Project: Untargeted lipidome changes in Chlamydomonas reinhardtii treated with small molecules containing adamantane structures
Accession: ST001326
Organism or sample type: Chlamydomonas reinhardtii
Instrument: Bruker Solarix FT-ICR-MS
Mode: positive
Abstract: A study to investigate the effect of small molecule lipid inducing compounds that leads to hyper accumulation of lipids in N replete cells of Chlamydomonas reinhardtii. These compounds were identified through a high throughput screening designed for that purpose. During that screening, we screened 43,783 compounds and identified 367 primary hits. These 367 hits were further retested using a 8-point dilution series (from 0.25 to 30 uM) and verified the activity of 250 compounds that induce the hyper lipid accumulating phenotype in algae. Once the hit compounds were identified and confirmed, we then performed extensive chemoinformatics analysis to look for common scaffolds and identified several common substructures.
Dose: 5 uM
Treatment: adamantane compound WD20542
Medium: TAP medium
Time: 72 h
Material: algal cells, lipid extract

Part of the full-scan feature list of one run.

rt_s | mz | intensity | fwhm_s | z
986 | 1185.481 | 2.7e7 | 12 | 1
986 | 593.262 | 1.5e7 | 19 | 1
986 | 593.197 | 1.5e7 | 17 | 1
986 | 593.245 | 1.6e7 | 19 | 1
986 | 1185.227 | 1.4e7 | 13 | 1
986 | 1187.437 | 8.8e6 | 13 | -
1236 | 782.492 | 1.8e7 | 9 | 1
1240 | 925.474 | 9.0e6 | 8 | -
1240 | 924.532 | 2.0e7 | 11 | 1
1240 | 924.376 | 1.4e7 | 11 | 1
1250 | 678.435 | 1.4e7 | 15 | 1
1250 | 678.390 | 9.1e6 | 15 | 1
1256 | 678.476 | 9.1e6 | 7 | -
1259 | 763.451 | 4.9e7 | 5 | 1
1260 | 926.391 | 3.6e7 | 9 | 1
1260 | 1670.852 | 1.6e7 | 7 | 1
1260 | 928.467 | 1.1e7 | 9 | -
1260 | 463.264 | 9.8e6 | 9 | 2
1261 | 926.552 | 1.1e8 | 8 | 1
1261 | 463.246 | 1.8e7 | 9 | 2
1262 | 1506.818 | 9.1e7 | 4 | 1
1262 | 1670.972 | 2.9e7 | 9 | 1
1262 | 254.176 | 1.3e7 | 3 | -
1264 | 1511.873 | 1.6e7 | 20 | 1
1264 | 583.410 | 1.0e7 | 20 | 1
1264 | 803.525 | 1.2e7 | 19 | 1
1264 | 753.963 | 1.1e7 | 15 | 2
1265 | 381.216 | 1.1e7 | 5 | -
1265 | 1670.675 | 1.1e7 | 7 | 1
1265 | 190.623 | 1.0e7 | 11 | -
1266 | 583.425 | 1.4e7 | 17 | 1
1266 | 254.177 | 6.9e7 | 7 | -
1266 | 764.505 | 5.0e7 | 15 | 1
1266 | 254.185 | 2.9e7 | 5 | -
1266 | 190.626 | 1.8e7 | 13 | -
1266 | 190.629 | 1.4e7 | 9 | -
1266 | 831.535 | 1.1e7 | 15 | -
1267 | 762.338 | 1.2e8 | 5 | -
1267 | 254.160 | 1.5e7 | 14 | -
1267 | 190.632 | 1.4e7 | 11 | -
1268 | 381.244 | 2.2e8 | 10 | -
1268 | 254.173 | 5.5e7 | 6 | -
1268 | 190.636 | 1.9e7 | 7 | -
1268 | 1508.211 | 1.2e7 | 11 | 1
1268 | 190.639 | 1.1e7 | 8 | -
1268 | 1507.924 | 3.5e8 | 15 | -
1268 | 1506.680 | 1.4e8 | 9 | 1
1268 | 753.379 | 3.6e7 | 11 | 2
1268 | 753.427 | 2.2e7 | 9 | 2
1268 | 381.768 | 1.2e7 | 7 | -
1269 | 1509.933 | 7.7e7 | 13 | 1
1269 | 803.498 | 1.8e7 | 15 | 1
1269 | 753.322 | 8.8e6 | 8 | 2
1270 | 762.464 | 2.1e9 | 8 | 1
1270 | 381.264 | 1.2e8 | 6 | 1
1270 | 254.182 | 7.1e7 | 9 | -
1270 | 381.278 | 5.6e7 | 7 | -
1270 | 1506.273 | 3.7e7 | 9 | 1
1270 | 254.190 | 2.3e7 | 6 | -
1270 | 764.338 | 1.3e7 | 12 | -
1270 | 381.267 | 9.7e7 | 8 | -
1270 | 381.228 | 8.0e7 | 20 | 2
1270 | 254.167 | 2.7e7 | 12 | 3
1270 | 830.484 | 2.1e7 | 14 | 1
1270 | 2251.148 | 1.7e7 | 3 | 1
1270 | 753.486 | 1.7e7 | 13 | 2
1270 | 2252.593 | 1.3e7 | 4 | -
1270 | 190.641 | 8.9e6 | 7 | -
1271 | 1506.924 | 3.6e8 | 15 | -
1271 | 1508.928 | 2.0e8 | 13 | -
1272 | 763.442 | 3.1e8 | 12 | 1
1272 | 381.742 | 5.5e7 | 12 | 1
1272 | 763.339 | 4.8e7 | 12 | -
1272 | 830.531 | 2.1e7 | 14 | -
1272 | 803.453 | 1.7e7 | 15 | -
1272 | 753.592 | 1.3e7 | 15 | 2
1272 | 382.243 | 1.1e7 | 14 | -
1272 | 763.500 | 1.8e8 | 17 | -
1272 | 762.347 | 8.4e7 | 13 | -
1272 | 830.562 | 1.4e7 | 17 | -
1272 | 381.756 | 1.0e7 | 17 | -
1273 | 1506.492 | 5.3e7 | 17 | 1
1273 | 254.171 | 3.0e7 | 7 | 3
1273 | 753.462 | 1.4e7 | 15 | 1
1273 | 254.155 | 1.0e7 | 4 | -
1274 | 763.388 | 5.9e7 | 22 | -
1274 | 762.592 | 1.7e7 | 4 | -
1276 | 1507.820 | 7.7e7 | 3 | -
1276 | 1509.832 | 1.9e7 | 3 | 1
1279 | 680.490 | 9.0e6 | 11 | 1
1284 | 926.490 | 1.0e7 | 12 | 1
1290 | 764.474 | 4.6e7 | 7 | -
1290 | 764.507 | 4.6e7 | 5 | 1
1290 | 1510.934 | 1.6e7 | 8 | 1
1303 | 928.506 | 8.2e7 | 4 | -
1303 | 930.513 | 1.6e7 | 5 | 1
1303 | 464.281 | 1.0e7 | 9 | 2
1305 | 928.406 | 5.0e7 | 11 | 1
1305 | 464.254 | 2.2e7 | 11 | 2
1306 | 1839.031 | 9.4e6 | 8 | 1
1306 | 928.565 | 1.3e8 | 11 | 1
1307 | 928.472 | 5.6e7 | 11 | 1
1308 | 928.525 | 8.8e7 | 5 | 1
1308 | 1675.000 | 2.5e7 | 11 | 1
1308 | 1674.877 | 1.9e7 | 7 | 1
1308 | 1510.739 | 1.2e7 | 3 | -
1308 | 464.271 | 9.9e6 | 11 | 2
1309 | 766.457 | 1.9e7 | 10 | -
1311 | 954.486 | 1.4e7 | 12 | 1
1312 | 764.510 | 1.9e8 | 13 | 1
1312 | 764.452 | 1.7e8 | 9 | 1
1312 | 954.581 | 2.9e7 | 11 | 1
1312 | 382.248 | 2.8e7 | 9 | 2
1312 | 382.262 | 9.5e6 | 10 | 2
1312 | 1510.948 | 1.3e8 | 9 | 1
1312 | 1510.514 | 2.8e7 | 10 | 3
1312 | 1512.520 | 1.4e7 | 10 | 3
1312 | 585.439 | 1.1e7 | 9 | 1
1312 | 954.410 | 8.9e6 | 14 | 1
1313 | 764.484 | 1.6e8 | 13 | 1
1313 | 764.401 | 9.3e7 | 14 | 1
1313 | 382.235 | 5.5e7 | 12 | 2
1313 | 1511.518 | 2.6e7 | 10 | 3
1313 | 1510.713 | 1.9e7 | 7 | 1
1318 | 834.513 | 1.5e7 | 9 | 1
1318 | 834.436 | 1.1e7 | 9 | 1
1320 | 782.534 | 2.0e7 | 6 | -
1320 | 834.383 | 1.0e7 | 9 | 1
1330 | 954.579 | 9.2e6 | 5 | -
1331 | 766.487 | 2.2e7 | 5 | 1
1332 | 766.414 | 2.0e7 | 11 | 1
1332 | 383.242 | 8.8e6 | 10 | 2
1336 | 766.546 | 9.7e6 | 10 | -
1345 | 931.521 | 3.8e7 | 4 | 1
1348 | 1843.065 | 1.0e7 | 9 | 1
1348 | 766.495 | 9.9e6 | 7 | -
1349 | 930.544 | 9.9e7 | 9 | 1
1349 | 930.421 | 6.1e7 | 12 | 1
1349 | 465.262 | 2.7e7 | 11 | 2
1349 | 465.293 | 1.1e7 | 6 | -
1350 | 930.581 | 1.6e8 | 12 | 1
1350 | 930.492 | 8.6e7 | 9 | 1
1350 | 465.280 | 1.6e7 | 8 | 2
1352 | 830.554 | 3.0e7 | 11 | 1
1352 | 792.536 | 1.1e7 | 7 | 1
1352 | 830.478 | 1.1e7 | 16 | 1
1352 | 830.422 | 1.1e7 | 15 | 1
1353 | 903.534 | 2.5e7 | 13 | 1
1353 | 956.597 | 2.1e7 | 11 | 1
1353 | 910.512 | 1.9e7 | 10 | 1
1353 | 766.566 | 1.9e7 | 17 | 1
1353 | 768.580 | 1.2e7 | 27 | 1
1353 | 956.500 | 1.2e7 | 11 | 1
1354 | 830.529 | 2.2e7 | 10 | -
1354 | 764.547 | 9.6e6 | 17 | 1
1354 | 1195.769 | 9.1e6 | 12 | -
1356 | 785.554 | 8.9e6 | 3 | -
1356 | 1194.765 | 1.1e7 | 12 | -
1356 | 903.497 | 1.1e7 | 19 | 1
1358 | 784.551 | 1.1e7 | 7 | -
1359 | 766.526 | 9.6e7 | 13 | 1
1359 | 766.455 | 3.3e7 | 9 | 1
1359 | 1514.980 | 1.9e7 | 8 | 1
1360 | 766.500 | 7.0e7 | 11 | 1
1360 | 766.415 | 4.0e7 | 13 | 1
1360 | 383.242 | 1.9e7 | 11 | 2
1360 | 383.260 | 9.0e6 | 15 | 2
1360 | 1655.932 | 1.3e7 | 11 | 1
1363 | 748.552 | 1.6e7 | 16 | 1
1364 | 909.458 | 2.9e7 | 5 | -
1364 | 1669.927 | 1.2e7 | 9 | 1
1364 | 780.494 | 8.9e6 | 9 | 1
1373 | 907.454 | 9.4e7 | 29 | 1
1373 | 453.747 | 9.6e6 | 24 | 2
1374 | 768.542 | 4.9e7 | 15 | 1
1374 | 768.495 | 3.5e7 | 12 | 1
1374 | 1814.924 | 1.9e7 | 21 | 1
1374 | 907.338 | 5.5e7 | 29 | 1
1374 | 768.429 | 1.9e7 | 14 | 1
1374 | 1658.945 | 1.1e7 | 13 | 1
1375 | 768.519 | 2.9e7 | 11 | 1
1375 | 453.717 | 2.5e7 | 27 | 2
1377 | 1813.921 | 1.2e7 | 21 | -
1380 | 907.405 | 6.3e7 | 31 | 1
1380 | 939.515 | 1.7e7 | 26 | -
1380 | 453.735 | 1.0e7 | 31 | 1
1381 | 907.491 | 1.3e8 | 35 | 1
1382 | 1718.960 | 1.5e7 | 9 | 1
1383 | 939.425 | 9.4e6 | 21 | 1
1384 | 940.519 | 1.2e7 | 22 | 1
1385 | 812.504 | 1.1e8 | 11 | 1
1386 | 812.408 | 5.5e7 | 12 | 1
1386 | 406.243 | 2.4e7 | 12 | 2
1387 | 812.533 | 1.4e8 | 14 | 1
1387 | 1641.034 | 2.0e7 | 9 | 1
1387 | 1606.976 | 1.6e7 | 9 | 1
1387 | 1624.004 | 1.2e7 | 10 | 1
1387 | 800.581 | 1.1e7 | 16 | 1
1387 | 406.266 | 1.1e7 | 11 | 2
1390 | 812.460 | 3.5e7 | 5 | -
1391 | 932.599 | 1.4e8 | 13 | 1
1391 | 932.511 | 7.8e7 | 13 | 1
1391 | 932.436 | 4.7e7 | 13 | 1
1391 | 466.269 | 2.4e7 | 13 | 2
1391 | 466.288 | 1.5e7 | 11 | 2
1391 | 466.307 | 9.9e6 | 13 | 2
1391 | 1727.048 | 9.4e6 | 11 | 1
1393 | 838.547 | 4.2e7 | 11 | 1
1393 | 766.562 | 2.9e7 | 13 | 1
1393 | 903.534 | 2.1e7 | 15 | 1
1393 | 748.553 | 6.5e7 | 10 | 1
1393 | 838.471 | 2.1e7 | 9 | 1
1393 | 838.413 | 1.7e7 | 11 | 1
1395 | 958.612 | 2.0e7 | 11 | 1
1396 | 732.557 | 3.1e7 | 20 | 1
1396 | 748.446 | 1.7e7 | 15 | 1
1396 | 768.519 | 1.1e7 | 9 | -
1396 | 958.517 | 1.0e7 | 11 | -
1397 | 750.569 | 5.3e7 | 24 | 1
1397 | 766.539 | 1.9e7 | 5 | 1
1397 | 866.503 | 1.1e7 | 14 | -
1397 | 749.505 | 1.1e7 | 4 | -
1397 | 766.451 | 9.7e6 | 17 | 1
1398 | 748.529 | 2.7e7 | 14 | 1
1399 | 865.499 | 1.7e7 | 15 | -
1401 | 750.462 | 2.7e7 | 15 | 1
1401 | 732.457 | 9.9e6 | 15 | 1
1402 | 375.264 | 1.3e7 | 13 | 2
1403 | 766.518 | 1.2e7 | 13 | 1
1403 | 865.465 | 1.0e7 | 15 | 1
1403 | 750.546 | 4.6e7 | 13 | 1
1403 | 750.522 | 4.3e7 | 8 | 1
1403 | 891.498 | 9.4e6 | 19 | -
1404 | 776.579 | 2.0e7 | 22 | 1
1405 | 776.543 | 1.7e7 | 7 | 1
1405 | 776.515 | 9.8e6 | 15 | 1
1405 | 776.468 | 1.0e7 | 14 | 1
1407 | 855.520 | 1.2e7 | 4 | 1
1409 | 577.493 | 1.2e7 | 12 | 1
1411 | 893.480 | 1.6e7 | 3 | 1
1411 | 963.552 | 9.6e6 | 13 | 1
1411 | 854.411 | 2.5e7 | 12 | 1
1411 | 427.249 | 1.0e7 | 12 | 2
1412 | 854.515 | 3.2e7 | 9 | 1
1412 | 770.444 | 2.1e7 | 12 | 1
1412 | 577.508 | 1.8e7 | 12 | 1
1412 | 871.511 | 1.4e7 | 3 | 1
1413 | 1691.021 | 2.3e7 | 9 | 1
1413 | 771.535 | 2.0e7 | 8 | 1
1413 | 854.549 | 9.4e7 | 11 | 1
1413 | 770.558 | 7.3e7 | 10 | 1
1413 | 1607.024 | 1.3e7 | 9 | 1
1413 | 728.526 | 9.7e6 | 16 | 1
1414 | 854.475 | 3.5e7 | 11 | 1
1414 | 837.525 | 2.2e7 | 11 | 1
1415 | 770.532 | 4.5e7 | 7 | -
1415 | 1600.994 | 2.8e7 | 9 | 1
1415 | 764.498 | 1.6e7 | 11 | 1
1415 | 871.547 | 7.5e7 | 10 | 1
1415 | 754.542 | 5.4e7 | 16 | 1
1415 | 770.494 | 1.8e7 | 12 | 1
1415 | 871.402 | 1.7e7 | 11 | 1
1416 | 764.524 | 3.6e7 | 11 | 1
1416 | 871.470 | 3.0e7 | 10 | 1
1416 | 754.434 | 9.6e6 | 21 | -
1417 | 1645.989 | 1.6e7 | 10 | -
1417 | 764.463 | 8.8e6 | 8 | 1
1418 | 575.493 | 1.3e7 | 11 | -
1419 | 1639.963 | 3.9e7 | 9 | 1
1419 | 1646.998 | 2.9e7 | 13 | 1
1419 | 1729.980 | 2.0e7 | 11 | 1
1420 | 754.484 | 1.1e7 | 11 | -
1425 | 1810.919 | 9.5e6 | 14 | -
1425 | 934.452 | 5.2e7 | 15 | 1
1426 | 934.619 | 1.2e8 | 13 | 1
1426 | 934.527 | 9.9e7 | 13 | 1
1426 | 467.278 | 2.8e7 | 13 | 2
1426 | 467.296 | 1.7e7 | 12 | 2
1426 | 934.389 | 1.3e7 | 13 | 1
1427 | 1810.059 | 1.1e7 | 12 | 1
1429 | 1615.957 | 1.0e7 | 11 | 1
1430 | 934.580 | 7.7e7 | 5 | -
1431 | 766.540 | 2.4e7 | 11 | -
1431 | 936.589 | 1.4e7 | 8 | -
1432 | 885.528 | 2.5e7 | 16 | 1
1433 | 1641.978 | 5.2e7 | 11 | 1
1433 | 885.443 | 2.0e7 | 13 | 1
1433 | 767.543 | 1.0e7 | 11 | -
1433 | 885.376 | 9.7e6 | 15 | 1
1433 | 1777.969 | 1.6e7 | 15 | 1
1433 | 885.495 | 1.5e7 | 7 | 1
1433 | 1087.529 | 1.0e7 | 45 | -
1433 | 871.516 | 9.0e6 | 8 | 1
1434 | 917.554 | 1.0e7 | 14 | 1
1435 | 766.515 | 1.2e7 | 9 | 1
1435 | 893.307 | 1.3e7 | 38 | -
1437 | 1646.052 | 1.5e7 | 20 | 1
1438 | 893.482 | 9.8e7 | 23 | -
1438 | 896.483 | 1.0e7 | 26 | 1
1439 | 894.308 | 9.9e6 | 38 | -
1439 | 893.432 | 1.1e8 | 35 | 1
1439 | 446.747 | 2.1e7 | 35 | 2
1440 | 1785.651 | 1.2e7 | 7 | 1
1440 | 892.509 | 1.1e7 | 31 | -
1440 | 1785.356 | 9.9e6 | 19 | -
1441 | 1785.957 | 5.7e7 | 15 | 1
1441 | 446.730 | 3.5e7 | 35 | 2
1441 | 893.365 | 7.2e7 | 33 | 1
1441 | 894.483 | 6.2e7 | 21 | 1
1441 | 895.435 | 3.5e7 | 36 | 1
1441 | 892.422 | 9.2e6 | 22 | -
1442 | 1786.361 | 1.6e7 | 17 | 1
1442 | 446.757 | 9.7e6 | 13 | 2
1443 | 446.766 | 9.4e6 | 39 | 2
1445 | 1644.935 | 9.0e6 | 5 | 1
1445 | 893.516 | 1.7e8 | 39 | 1
1446 | 1554.899 | 3.3e7 | 11 | -
1446 | 1555.723 | 1.9e7 | 5 | -
1446 | 1557.732 | 1.2e7 | 4 | -
1447 | 1555.439 | 1.4e7 | 12 | 1
1447 | 1647.885 | 1.2e7 | 3 | 1
1448 | 1555.903 | 1.0e8 | 10 | 1
1450 | 895.519 | 5.9e7 | 39 | 1
1450 | 1648.006 | 4.1e7 | 7 | 1
1450 | 752.585 | 2.3e7 | 26 | 1
1450 | 1640.988 | 1.6e7 | 8 | -
1450 | 734.573 | 1.1e7 | 25 | 1
1451 | 663.439 | 2.1e7 | 10 | 1
1451 | 772.574 | 9.9e7 | 8 | 1
1451 | 748.524 | 3.8e7 | 9 | 1
1451 | 776.584 | 1.3e7 | 16 | 1
1452 | 772.546 | 6.9e7 | 7 | 1
1452 | 772.459 | 3.0e7 | 9 | 1
1452 | 1527.074 | 2.6e7 | 7 | 1
1452 | 386.265 | 1.4e7 | 8 | 2
1452 | 939.519 | 1.2e7 | 8 | 1
1453 | 748.486 | 1.0e7 | 7 | 1
1453 | 772.507 | 3.0e7 | 7 | 1
1453 | 960.632 | 1.1e7 | 7 | 1
1455 | 1691.129 | 1.2e7 | 9 | 1
1455 | 869.531 | 4.2e7 | 9 | 1
1455 | 869.497 | 1.2e7 | 9 | 1
1456 | 730.543 | 2.6e7 | 13 | 1
1457 | 917.552 | 1.4e7 | 9 | 1
1457 | 910.619 | 1.3e7 | 6 | 1
1457 | 872.516 | 1.3e7 | 3 | -
1457 | 936.636 | 2.7e8 | 17 | 1
1458 | 740.505 | 2.4e7 | 23 | 1
1459 | 757.537 | 1.4e7 | 3 | -
1459 | 869.452 | 9.8e6 | 12 | -
1459 | 740.480 | 1.4e7 | 9 | 1
1460 | 730.520 | 1.0e7 | 7 | 1
1461 | 1659.057 | 1.4e7 | 19 | 1
1463 | 871.516 | 3.0e7 | 5 | 1
1463 | 936.740 | 1.2e7 | 9 | -
1464 | 468.326 | 2.0e7 | 16 | 2
1464 | 468.363 | 1.1e7 | 17 | 1
1464 | 939.547 | 1.0e7 | 15 | 1
1464 | 312.219 | 9.8e6 | 16 | 3
1465 | 938.608 | 2.9e7 | 6 | 1
1465 | 936.549 | 4.1e8 | 13 | 1
1465 | 468.308 | 7.8e7 | 13 | 2
1466 | 936.467 | 1.0e8 | 19 | 1
1466 | 1855.182 | 3.5e7 | 15 | 1
1466 | 312.212 | 1.7e7 | 13 | 3
1467 | 468.287 | 8.0e7 | 17 | 2
1467 | 936.401 | 4.6e7 | 16 | 1
1467 | 234.162 | 1.4e7 | 13 | -
1467 | 312.203 | 1.4e7 | 16 | 3
1467 | 234.156 | 9.2e6 | 13 | -
1468 | 312.228 | 1.3e7 | 13 | -
1470 | 936.600 | 3.3e8 | 3 | -
1470 | 468.352 | 1.4e7 | 5 | -
1471 | 814.610 | 2.3e7 | 11 | 1
1471 | 378.284 | 1.5e7 | 13 | 2
1473 | 756.449 | 4.8e7 | 16 | 1
1473 | 756.558 | 2.6e8 | 12 | 1
1473 | 814.541 | 1.0e7 | 17 | 1
1474 | 378.312 | 8.8e6 | 9 | 2
1475 | 756.501 | 1.3e8 | 13 | 1
1475 | 871.404 | 7.4e7 | 17 | -
1475 | 378.271 | 2.4e7 | 13 | 2
1476 | 378.258 | 3.7e7 | 14 | 2
1476 | 756.401 | 2.5e7 | 13 | 1
1477 | 704.479 | 1.5e7 | 11 | 1
1477 | 217.885 | 9.2e6 | 17 | -
1478 | 704.531 | 3.5e7 | 15 | 1
1478 | 290.546 | 1.1e7 | 3 | -
1479 | 873.529 | 6.2e7 | 27 | -
1479 | 435.740 | 9.9e6 | 3 | -
1479 | 1742.912 | 4.0e7 | 4 | 1
1479 | 290.842 | 9.0e6 | 31 | -
1480 | 436.306 | 1.3e7 | 7 | -
1481 | 435.749 | 7.9e7 | 36 | -
1481 | 756.537 | 4.3e7 | 3 | -
1481 | 774.528 | 1.8e7 | 13 | 1
1481 | 217.890 | 1.6e7 | 11 | -
1481 | 774.473 | 9.2e6 | 11 | 1
1482 | 290.542 | 3.5e7 | 13 | -
1482 | 1742.691 | 3.3e7 | 3 | 1
